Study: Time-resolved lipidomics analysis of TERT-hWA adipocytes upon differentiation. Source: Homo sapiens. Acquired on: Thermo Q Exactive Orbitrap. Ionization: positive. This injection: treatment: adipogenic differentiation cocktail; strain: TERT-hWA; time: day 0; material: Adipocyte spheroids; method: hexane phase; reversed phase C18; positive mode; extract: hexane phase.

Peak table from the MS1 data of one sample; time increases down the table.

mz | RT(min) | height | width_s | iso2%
327.382 | 22.90 | 5.6e4 | 16 | -
481.285 | 22.95 | 9.1e4 | 592 | -
355.282 | 22.95 | 8.0e4 | 274 | -
316.175 | 22.95 | 6.6e4 | 497 | -
954.756 | 22.95 | 5.1e4 | 29 | -
371.102 | 22.95 | 4.1e4 | 16 | -
604.791 | 22.99 | 5.5e4 | 173 | -
276.217 | 22.99 | 5.4e4 | 109 | -
288.217 | 22.99 | 5.0e4 | 21 | -
918.849 | 23.04 | 8.4e4 | 16 | -
923.808 | 23.04 | 6.8e4 | 13 | -
439.873 | 23.08 | 5.7e4 | 85 | -
334.332 | 23.08 | 4.9e4 | 35 | -
357.204 | 23.08 | 4.7e4 | 21 | -
267.232 | 23.13 | 4.9e4 | 19 | -
305.172 | 23.13 | 4.8e4 | 35 | -
301.163 | 23.13 | 4.3e4 | 24 | -
601.472 | 23.17 | 5.1e4 | 37 | -
457.350 | 23.22 | 4.9e4 | 13 | -
441.211 | 23.26 | 5.5e4 | 21 | -
358.251 | 23.26 | 5.1e4 | 40 | -
346.032 | 23.26 | 4.2e4 | 32 | -
372.136 | 23.30 | 6.2e4 | 160 | -
295.190 | 23.30 | 4.7e4 | 58 | -
898.794 | 23.35 | 8.7e4 | 40 | -
429.320 | 23.35 | 6.8e4 | 175 | -
276.181 | 23.35 | 5.7e4 | 40 | -
588.553 | 23.35 | 5.6e4 | 40 | -
344.035 | 23.35 | 5.3e4 | 45 | -
613.184 | 23.35 | 5.2e4 | 104 | -
892.834 | 23.39 | 1.1e5 | 21 | -
897.790 | 23.39 | 8.6e4 | 16 | -
708.513 | 23.44 | 6.4e4 | 117 | -
688.201 | 23.44 | 4.6e4 | 19 | -
332.840 | 23.44 | 4.4e4 | 24 | -
514.876 | 23.48 | 5.2e4 | 35 | -
845.800 | 23.48 | 5.1e4 | 53 | -
937.821 | 23.52 | 8.4e4 | 16 | -
456.230 | 23.52 | 5.1e4 | 93 | -
357.204 | 23.52 | 4.5e4 | 19 | -
